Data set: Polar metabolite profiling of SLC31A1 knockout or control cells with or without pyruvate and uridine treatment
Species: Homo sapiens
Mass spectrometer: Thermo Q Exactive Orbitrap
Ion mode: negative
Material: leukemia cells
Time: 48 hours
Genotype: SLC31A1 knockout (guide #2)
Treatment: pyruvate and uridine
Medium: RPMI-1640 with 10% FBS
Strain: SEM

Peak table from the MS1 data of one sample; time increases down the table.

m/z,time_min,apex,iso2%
78.906,5.88,2.8e5,-
85.030,5.91,1.2e6,-
258.092,5.91,1.0e6,-
154.048,5.91,4.7e5,-
458.909,5.91,4.5e5,-
347.027,5.91,4.0e5,-
165.041,5.91,3.6e5,-
396.178,5.91,2.7e5,-
409.045,5.93,3.0e5,-
127.004,5.93,4.8e5,-
115.004,5.93,3.7e5,-
395.187,5.95,3.2e5,-
259.013,5.95,1.5e5,-
261.062,5.96,4.2e5,-
75.009,5.96,3.0e5,-
588.992,5.98,1.7e5,-
395.180,5.98,9.2e5,-
306.967,5.98,7.5e5,-
105.019,5.98,4.4e5,-
87.009,6.01,7.4e5,-
292.965,6.01,6.9e5,-
126.968,6.01,6.7e5,-
153.946,6.01,3.7e5,-
137.036,6.01,3.2e5,-
335.017,6.01,3.0e5,-
428.934,6.03,1.4e6,-
399.961,6.03,1.8e5,-
338.958,6.03,8.8e5,-
130.023,6.03,4.8e5,-
167.988,6.03,3.5e5,-
257.865,6.03,2.7e5,-
283.264,6.03,2.2e5,-
152.985,6.06,8.2e5,-
203.083,6.06,5.6e5,-
156.001,6.06,5.4e5,-
217.021,6.06,5.3e5,-
822.914,6.06,5.3e5,-
244.007,6.08,2.5e5,-
258.004,6.10,5.4e5,-
87.997,6.11,5.9e5,-
111.994,6.11,3.8e5,-
116.035,6.11,2.4e5,-
258.026,6.13,3.5e5,-
395.171,6.15,1.4e6,-
813.927,6.15,4.6e5,-
88.106,6.15,3.7e5,-
165.041,6.15,3.3e5,-
395.036,6.17,1.3e6,-
395.015,6.18,5.9e5,-
244.007,6.20,2.5e5,-
261.062,6.20,2.1e5,-
395.187,6.22,6.3e5,-
230.982,6.23,9.9e5,-
416.947,6.23,7.6e5,-
277.996,6.23,7.4e5,-
760.971,6.23,4.9e5,-
164.018,6.23,4.3e5,-
232.993,6.23,3.5e5,-
351.011,6.23,2.8e5,-
395.759,6.25,2.7e5,-
257.871,6.25,8.9e5,-
167.988,6.25,5.2e5,-
201.021,6.25,4.5e5,-
394.882,6.27,1.0e6,-
394.760,6.28,1.4e6,-
123.994,6.28,5.9e5,-
795.940,6.28,5.1e5,-
88.106,6.28,4.3e5,-
350.954,6.30,2.2e5,-
154.996,6.30,7.8e5,-
214.987,6.30,6.0e5,-
156.001,6.30,5.8e5,-
257.867,6.30,5.6e5,-
306.842,6.30,3.1e5,-
257.960,6.32,1.2e6,-
106.996,6.33,1.2e6,-
230.982,6.33,8.5e5,-
94.996,6.33,7.4e5,-
156.996,6.33,6.3e5,-
134.007,6.33,5.4e5,-
352.981,6.33,5.0e5,-
234.970,6.33,3.8e5,-
244.007,6.33,2.7e5,-
395.051,6.35,1.1e6,-
307.015,6.35,3.8e5,-
396.175,6.35,3.1e5,-
307.128,6.35,2.8e5,-
257.963,6.35,9.0e5,-
174.002,6.35,6.1e5,-
394.882,6.38,7.2e5,-
123.986,6.38,4.1e5,-
584.977,6.38,4.0e5,-
277.009,6.38,3.2e5,-
310.977,6.38,3.1e5,-
98.994,6.38,2.5e5,-
78.906,6.38,2.2e5,-
87.997,6.40,1.2e6,-
152.985,6.40,1.0e6,-
258.092,6.40,6.9e5,-
229.016,6.40,6.5e5,-
88.107,6.40,4.6e5,-
594.979,6.40,4.5e5,-
164.018,6.40,3.6e5,-
587.995,6.40,3.5e5,-
151.994,6.40,3.4e5,-
379.979,6.40,2.9e5,-
154.996,6.42,7.4e5,-
105.019,6.42,3.5e5,-
396.909,6.44,3.4e5,-
394.763,6.45,1.2e6,-
394.745,6.45,5.1e5,-
399.960,6.45,3.7e5,-
338.958,6.47,2.1e5,-
270.042,6.50,3.2e5,-
153.946,6.50,3.0e5,-
625.953,6.52,2.8e5,-
71.014,6.52,3.7e5,-
305.970,6.52,3.6e5,-
157.124,6.55,3.4e5,-
118.030,6.55,2.3e5,-
156.001,6.57,3.5e5,-
217.987,6.57,2.0e5,-
378.970,6.59,1.5e5,-
83.014,6.60,3.4e5,-
153.989,6.60,3.0e5,-
814.922,6.60,2.8e5,-
399.961,6.60,1.6e5,-
106.996,6.62,6.0e5,-
316.040,6.62,3.2e5,-
123.009,6.62,2.6e5,-
111.020,6.62,2.5e5,-
156.996,6.62,1.6e5,-
409.045,6.62,1.4e5,-
200.998,6.65,3.0e5,-
395.036,6.67,7.4e5,-
394.763,6.67,7.6e5,-
286.920,6.67,3.0e5,-
594.978,6.67,1.6e5,-
306.967,6.70,3.8e5,-
154.996,6.70,3.8e5,-
153.946,6.70,1.7e5,-
76.748,6.70,1.2e5,-
394.750,6.72,4.9e5,-
760.970,6.72,4.1e5,-
248.974,6.72,3.4e5,-
153.031,6.72,1.4e5,-
288.918,6.72,1.3e5,-
394.897,6.74,6.0e5,-
154.004,6.75,4.1e5,-
108.004,6.75,2.8e5,-
812.925,6.77,1.5e6,-
99.009,6.77,1.2e6,-
216.979,6.77,1.7e5,-
125.007,6.77,1.6e5,-
154.981,6.77,9.2e4,-
372.957,6.79,1.4e5,-
154.996,6.80,2.8e5,-
141.018,6.80,1.6e5,-
761.972,6.80,1.3e5,-
230.009,6.80,1.2e5,-
417.949,6.81,8.6e4,-
75.009,6.82,1.4e6,-
217.021,6.82,4.9e5,-
161.036,6.82,2.1e5,-
813.927,6.85,4.4e5,-
382.965,6.85,2.2e5,-
251.077,6.85,1.5e5,-
94.981,6.85,1.2e5,-
183.988,6.85,9.4e4,-
537.009,6.86,2.0e5,-
99.009,6.87,1.1e6,-
136.040,6.87,2.8e5,-
171.139,6.87,9.9e4,-
129.056,6.87,8.9e4,-
355.053,6.89,1.4e6,-
365.036,6.89,7.0e5,-
201.026,6.89,5.6e5,-
337.042,6.89,3.9e5,-
164.028,6.89,1.9e5,-
335.044,6.89,1.9e5,-
280.104,6.89,1.8e5,-
144.002,6.89,1.2e5,-
354.068,6.89,1.0e5,-
275.077,6.89,9.3e4,-
556.026,6.89,7.6e4,-
669.049,6.91,1.6e5,-
527.025,6.91,9.4e4,-
291.053,6.92,8.3e5,-
320.063,6.92,4.0e5,-
217.053,6.92,3.1e5,-
256.046,6.92,2.9e5,-
302.052,6.92,2.5e5,-
291.036,6.92,2.4e5,-
271.057,6.92,2.2e5,-
290.057,6.92,2.0e5,-
261.043,6.92,1.8e5,-
254.016,6.92,1.6e5,-
301.056,6.92,1.5e5,-
322.998,6.92,1.2e5,-
327.058,6.92,1.1e5,-
291.089,6.92,1.0e5,-
335.079,6.92,8.1e4,-
243.062,6.92,7.7e4,-
403.070,6.92,7.5e4,-
247.063,6.94,1.3e6,81
247.027,6.94,4.2e5,-
246.067,6.94,2.9e5,-
237.062,6.94,2.5e5,-
329.052,6.94,9.7e4,-
203.037,6.94,1.6e6,-
153.067,6.94,1.6e6,-
333.047,6.94,1.2e6,-
114.056,6.94,1.2e6,-
163.061,6.94,9.6e5,-
207.051,6.94,7.5e5,-
151.051,6.94,7.3e5,-
202.041,6.94,4.6e5,-
377.073,6.94,3.7e5,-
169.014,6.94,3.6e5,-
439.046,6.94,3.1e5,-
235.046,6.94,2.9e5,-
139.999,6.94,2.8e5,-
258.062,6.94,2.7e5,-
183.078,6.94,2.6e5,-
273.062,6.94,2.4e5,-
274.057,6.94,2.3e5,-
220.083,6.94,1.8e5,-
134.049,6.94,1.5e5,-
782.950,6.94,1.3e5,-
229.959,6.94,1.2e5,-
124.040,6.94,1.1e5,-
375.057,6.94,1.1e5,-
198.041,6.94,1.1e5,-
340.992,6.94,1.1e5,-
199.073,6.94,1.1e5,-
217.083,6.94,1.0e5,-
188.057,6.94,1.0e5,-
91.029,6.94,1.0e5,-
129.031,6.94,9.1e4,-
637.076,6.94,8.1e4,-
412.959,6.94,8.1e4,-
335.063,6.96,1.2e6,-
304.068,6.96,2.8e5,-
417.069,6.96,2.4e5,-
364.944,6.96,2.3e5,-
278.060,6.96,1.0e5,-
116.072,6.97,1.4e6,-
161.009,6.97,1.3e6,-
165.997,6.97,8.1e5,-
287.041,6.97,6.3e5,-
159.011,6.97,5.8e5,-
189.041,6.97,5.0e5,-
135.057,6.97,4.9e5,-
169.062,6.97,3.2e5,-
126.020,6.97,3.0e5,-
291.009,6.97,2.8e5,-
72.993,6.97,2.7e5,-
555.022,6.97,2.5e5,-
126.905,6.97,2.4e5,-
234.034,6.97,2.2e5,-
140.035,6.97,2.0e5,-
154.003,6.97,2.0e5,-
298.003,6.97,1.8e5,-
518.963,6.97,1.7e5,-
154.996,6.97,1.7e5,-
405.069,6.97,1.6e5,-
465.100,6.97,1.6e5,-
152.035,6.97,1.4e5,-
122.007,6.97,1.3e5,-
185.009,6.97,1.2e5,-
233.067,6.97,1.2e5,-
452.042,6.97,1.2e5,-
389.053,6.97,9.9e4,-
639.074,6.97,9.6e4,-
431.065,6.97,9.6e4,-
91.249,6.97,9.1e4,-
165.019,6.97,9.1e4,-
147.057,6.97,9.0e4,-
227.020,6.97,8.5e4,-
413.085,6.97,7.6e4,-
353.036,6.99,1.7e5,-
390.037,6.99,1.3e6,-
321.002,6.99,1.2e6,-
120.999,6.99,1.2e6,-
275.021,6.99,8.7e5,-
363.039,6.99,6.5e5,-
319.068,6.99,5.7e5,-
116.035,6.99,5.5e5,-
71.014,6.99,5.5e5,-
152.996,6.99,5.3e5,-
318.052,6.99,4.7e5,-
245.030,6.99,4.1e5,-
109.041,6.99,3.7e5,-
361.023,6.99,3.4e5,-
289.056,6.99,3.3e5,-
378.989,6.99,3.1e5,-
152.083,6.99,2.7e5,-
317.052,6.99,2.5e5,-
203.056,6.99,2.4e5,-
409.044,6.99,2.4e5,-
431.095,6.99,2.3e5,-
274.025,6.99,2.3e5,-
133.041,6.99,2.2e5,-
205.036,6.99,2.2e5,-
587.996,6.99,2.1e5,-
377.054,6.99,1.9e5,-
362.043,6.99,1.8e5,-
174.041,6.99,1.8e5,-
313.056,6.99,1.8e5,-
201.982,6.99,1.7e5,-
215.068,6.99,1.6e5,-
406.994,6.99,1.6e5,-
363.075,6.99,1.5e5,-
150.067,6.99,1.4e5,-
557.020,6.99,1.4e5,-
381.969,6.99,1.3e5,-
407.063,6.99,1.3e5,-
125.002,6.99,1.2e5,-
447.058,6.99,1.1e5,-
171.103,6.99,1.1e5,-
523.075,6.99,1.1e5,-
449.074,6.99,9.7e4,-
345.064,6.99,9.4e4,-
357.047,6.99,9.2e4,-
436.047,6.99,8.2e4,-
75.026,6.99,8.2e4,-
274.481,6.99,7.5e4,-
425.004,6.99,7.5e4,-
593.960,7.01,2.5e5,-
303.072,7.01,1.5e5,-
315.072,7.01,1.3e5,-
122.086,7.02,1.1e6,-
173.029,7.02,7.0e5,-
273.073,7.02,4.8e5,-
201.088,7.02,3.0e5,-
199.025,7.02,2.9e5,-
200.057,7.02,2.0e5,-
103.040,7.02,1.5e5,-
151.026,7.02,1.5e5,-
433.062,7.02,1.3e5,-
147.049,7.02,1.2e5,-
221.067,7.02,1.2e5,-
313.105,7.02,1.1e5,-
289.029,7.04,1.1e6,-
315.036,7.04,2.3e5,-
405.028,7.04,1.2e5,-
85.030,7.04,1.2e6,-
275.041,7.04,8.6e5,-
217.036,7.04,8.3e5,-
322.004,7.04,4.3e5,-
123.056,7.04,4.0e5,-
359.063,7.04,2.4e5,-
278.013,7.04,2.4e5,-
245.039,7.04,2.2e5,-
336.066,7.04,2.2e5,-
128.040,7.04,1.9e5,-
111.020,7.04,1.9e5,-
294.994,7.04,1.7e5,-
114.020,7.04,1.7e5,-
121.041,7.04,1.6e5,-
386.973,7.04,1.5e5,-
100.040,7.04,1.3e5,-
291.072,7.04,1.3e5,-
250.065,7.04,1.2e5,-
423.059,7.04,1.1e5,-
364.808,7.04,1.0e5,-
477.070,7.04,1.0e5,-
387.058,7.04,8.9e4,-
154.981,7.04,8.7e4,-
142.999,7.07,1.6e6,-
231.051,7.07,7.8e5,-
305.052,7.07,5.7e5,-
124.004,7.07,4.5e5,-
144.030,7.07,2.8e5,-
319.987,7.07,2.2e5,-
290.032,7.07,2.2e5,-
349.078,7.07,2.2e5,-
116.007,7.07,2.1e5,-
493.064,7.07,1.4e5,-
289.038,7.07,1.4e5,-
503.050,7.07,1.3e5,-
212.002,7.07,1.3e5,-
124.988,7.07,1.3e5,-
100.012,7.07,1.2e5,-
227.068,7.07,1.1e5,-
117.075,7.07,1.0e5,-
212.057,7.07,8.9e4,-
219.015,7.07,8.5e4,-
133.051,7.07,8.2e4,-
457.083,7.07,7.6e4,-
385.052,7.09,1.6e5,-
495.063,7.09,1.3e5,-
463.084,7.09,9.9e4,-
465.070,7.09,9.6e4,-
120.070,7.09,6.5e5,-
166.015,7.09,3.0e5,-
271.046,7.09,2.5e5,-
183.988,7.09,1.7e5,-
166.071,7.09,1.6e5,-
182.046,7.09,1.5e5,-
